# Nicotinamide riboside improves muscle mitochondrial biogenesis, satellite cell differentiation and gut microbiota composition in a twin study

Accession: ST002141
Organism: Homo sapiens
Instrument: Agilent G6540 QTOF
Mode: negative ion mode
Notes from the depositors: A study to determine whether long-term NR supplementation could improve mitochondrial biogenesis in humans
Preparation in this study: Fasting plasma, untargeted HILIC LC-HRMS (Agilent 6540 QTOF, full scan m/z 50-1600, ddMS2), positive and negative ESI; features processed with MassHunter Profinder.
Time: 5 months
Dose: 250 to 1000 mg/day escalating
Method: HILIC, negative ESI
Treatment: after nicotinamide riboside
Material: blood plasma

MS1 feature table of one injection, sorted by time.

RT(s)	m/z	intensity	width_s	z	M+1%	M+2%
389	212.980	8.2e2	5	-	-	-
390	547.003	1.0e3	7	-	-	-
390	408.993	9.5e2	51	-	-	-
390	396.994	7.5e2	12	-	-	-
390	146.046	1.0e3	2	-	-	-
390	490.994	9.8e2	48	-	-	-
390	370.995	8.5e2	2	-	-	-
390	566.998	8.0e2	18	-	-	-
391	664.998	7.6e2	10	-	-	-
392	358.996	1.1e3	59	-	-	-
392	719.002	8.1e2	24	-	-	-
392	404.999	7.9e2	17	-	-	-
392	654.998	7.5e2	12	-	-	-
392	456.991	8.4e2	11	-	-	-
392	426.989	8.2e2	13	-	-	-
392	384.997	7.9e2	3	-	-	-
393	268.986	9.5e2	29	-	-	-
393	522.997	9.5e2	70	-	-	-
393	262.995	7.6e2	10	-	-	-
394	356.996	1.1e3	10	-	-	-
394	388.990	8.3e2	4	-	-	-
394	332.998	8.0e2	9	-	-	-
394	680.993	8.0e2	11	-	-	-
394	543.004	7.9e2	11	-	-	-
394	548.998	7.5e2	21	-	-	-
394	314.990	1.1e3	29	-	-	-
395	440.995	1.0e3	31	-	-	-
395	376.991	9.7e2	21	-	-	-
395	499.000	8.3e2	10	-	-	-
395	626.999	7.7e2	6	-	-	-
395	322.993	9.3e2	5	-	-	-
395	637.000	9.3e2	64	-	-	-
395	430.994	8.3e2	15	-	-	-
395	280.986	8.2e2	4	-	-	-
396	528.996	1.0e3	6	-	-	-
396	505.003	8.5e2	7	-	-	-
396	518.992	7.9e2	5	-	-	-
397	368.992	8.9e2	7	-	-	-
397	418.991	7.9e2	13	-	-	-
397	825.008	8.4e2	2	-	-	-
398	472.995	1.0e3	10	-	-	-
398	396.990	9.3e2	7	-	-	-
398	370.997	9.2e2	17	-	-	-
398	466.996	9.1e2	21	-	-	-
398	574.993	7.5e2	5	-	-	-
398	498.989	8.6e2	6	-	-	-
398	373.000	8.3e2	12	-	-	-
398	423.005	7.7e2	5	-	-	-
399	599.000	8.6e2	12	-	-	-
399	484.995	8.2e2	21	-	-	-
399	348.993	7.8e2	18	-	-	-
399	180.989	7.7e2	41	-	-	-
400	582.999	7.5e2	3	-	-	-
400	556.999	7.5e2	5	-	-	-
400	391.000	9.5e2	12	-	-	-
400	292.988	9.1e2	10	-	-	-
400	561.001	7.9e2	7	-	-	-
400	745.006	7.5e2	10	-	-	-
401	374.991	1.1e3	41	-	-	-
401	378.989	7.7e2	2	-	-	-
401	562.994	7.7e2	14	-	-	-
401	596.999	7.5e2	31	-	-	-
401	694.996	7.4e2	17	-	-	-
401	450.991	8.7e2	34	-	-	-
401	571.000	8.3e2	9	-	-	-
401	334.994	7.9e2	13	-	-	-
401	544.996	7.5e2	36	-	-	-
402	417.001	9.7e2	10	-	-	-
403	215.068	1.1e3	3	-	-	-
403	564.999	9.8e2	8	-	-	-
403	614.991	9.2e2	6	-	-	-
403	550.998	8.1e2	4	-	-	-
403	312.990	7.5e2	4	-	-	-
403	517.000	8.9e2	18	-	-	-
403	376.993	8.4e2	5	-	-	-
403	322.995	7.5e2	7	-	-	-
404	458.992	8.8e2	19	-	-	-
404	468.999	7.9e2	23	-	-	-
405	356.996	9.7e2	7	-	-	-
405	452.996	8.5e2	17	-	-	-
405	420.994	8.0e2	7	-	-	-
405	302.989	7.7e2	30	-	-	-
405	582.994	7.5e2	5	-	-	-
405	492.997	8.7e2	5	-	-	-
406	296.996	8.5e2	23	-	-	-
406	386.990	9.1e2	4	-	-	-
406	424.992	8.8e2	24	-	-	-
406	368.994	8.3e2	15	-	-	-
407	400.989	9.2e2	6	-	-	-
408	586.996	1.0e3	4	-	-	-
408	418.997	8.0e2	8	-	-	-
408	316.988	8.3e2	21	-	-	-
408	422.998	8.2e2	4	-	-	-
409	601.001	7.7e2	4	-	-	-
409	340.998	7.6e2	12	-	-	-
409	400.996	7.6e2	6	-	-	-
410	244.990	9.4e2	6	-	-	-
410	468.992	8.6e2	19	-	-	-
411	186.104	9.6e2	9	-	-	-
411	294.987	8.8e2	11	-	-	-
411	480.994	8.4e2	15	-	-	-
411	376.985	8.4e2	15	-	-	-
411	426.986	8.2e2	10	-	-	-
411	440.994	8.2e2	18	-	-	-
411	396.994	9.4e2	19	-	-	-
411	344.995	8.9e2	7	-	-	-
411	410.994	7.9e2	18	-	-	-
412	573.000	8.9e2	9	-	-	-
412	430.995	8.0e2	10	-	-	-
412	504.997	8.9e2	12	-	-	-
413	259.001	7.8e2	5	-	-	-
414	661.001	9.0e2	37	-	-	-
414	511.003	8.4e2	8	-	-	-
414	600.996	8.1e2	5	-	-	-
414	496.998	8.0e2	9	-	-	-
414	454.996	7.8e2	17	-	-	-
414	482.998	7.8e2	15	-	-	-
414	668.996	7.6e2	12	-	-	-
414	742.997	7.5e2	32	-	-	-
414	811.007	7.6e2	4	-	-	-
414	604.999	7.5e2	17	-	-	-
415	450.997	8.8e2	10	-	-	-
415	386.991	7.8e2	8	-	-	-
415	354.994	7.8e2	8	-	-	-
415	796.998	7.4e2	10	-	-	-
416	300.993	9.9e2	29	-	-	-
416	390.996	8.9e2	10	-	-	-
416	432.995	8.7e2	46	-	-	-
416	651.000	8.5e2	12	-	-	-
416	456.999	8.3e2	6	-	-	-
416	473.003	8.2e2	8	-	-	-
416	338.993	7.7e2	9	-	-	-
416	532.991	7.4e2	6	-	-	-
416	268.987	1.0e3	18	-	-	-
416	401.004	8.4e2	2	-	-	-
416	296.997	8.1e2	6	-	-	-
416	562.999	7.8e2	12	-	-	-
416	579.000	7.5e2	7	-	-	-
417	466.994	8.3e2	19	-	-	-
417	692.994	7.8e2	7	-	-	-
417	461.004	7.5e2	7	-	-	-
417	695.006	7.4e2	6	-	-	-
417	458.990	8.9e2	18	-	-	-
417	474.991	8.3e2	12	-	-	-
417	546.996	8.2e2	6	-	-	-
418	438.995	8.3e2	16	-	-	-
418	565.001	7.6e2	17	-	-	-
419	589.001	9.1e2	10	-	-	-
419	322.997	1.1e3	6	-	-	-
419	827.017	7.5e2	7	-	-	-
420	380.995	8.9e2	10	-	-	-
420	452.993	8.2e2	15	-	-	-
420	346.994	8.9e2	12	-	-	-
420	701.012	8.1e2	12	-	-	-
420	687.009	8.1e2	11	-	-	-
420	552.995	8.1e2	9	-	-	-
420	450.987	7.7e2	5	-	-	-
421	590.994	8.6e2	18	-	-	-
422	350.990	9.0e2	42	-	-	-
422	280.984	8.2e2	3	-	-	-
422	472.995	8.1e2	7	-	-	-
422	755.000	7.6e2	10	-	-	-
423	244.986	9.0e2	20	-	-	-
423	573.001	8.5e2	6	-	-	-
423	318.986	1.0e3	40	-	-	-
423	609.000	7.5e2	7	-	-	-
424	294.985	9.3e2	14	-	-	-
424	568.995	8.8e2	7	-	-	-
424	500.992	8.5e2	12	-	-	-
424	566.996	7.5e2	54	-	-	-
425	598.992	7.5e2	13	-	-	-
425	638.999	8.4e2	31	-	-	-
426	502.997	9.6e2	29	-	-	-
426	587.004	8.5e2	18	-	-	-
426	314.991	7.8e2	10	-	-	-
427	464.995	9.8e2	28	-	-	-
427	376.987	8.9e2	12	-	-	-
427	514.996	8.9e2	28	-	-	-
427	438.998	7.7e2	9	-	-	-
427	436.991	7.7e2	6	-	-	-
427	368.994	8.2e2	3	-	-	-
427	248.961	8.2e2	6	-	-	-
428	372.995	9.1e2	20	-	-	-
428	228.992	7.9e2	28	-	-	-
428	584.998	8.3e2	14	-	-	-
428	424.997	8.1e2	15	-	-	-
429	659.001	8.1e2	10	-	-	-
429	618.995	8.0e2	11	-	-	-
429	488.998	7.7e2	15	-	-	-
429	322.992	7.6e2	14	-	-	-
430	453.000	8.7e2	10	-	-	-
430	394.989	8.1e2	9	-	-	-
430	340.998	7.6e2	18	-	-	-
430	476.985	7.6e2	13	-	-	-
430	382.996	9.7e2	13	-	-	-
430	336.993	8.7e2	4	-	-	-
430	497.001	7.9e2	10	-	-	-
430	712.999	7.7e2	4	-	-	-
430	631.000	7.7e2	10	-	-	-
431	691.000	7.7e2	28	-	-	-
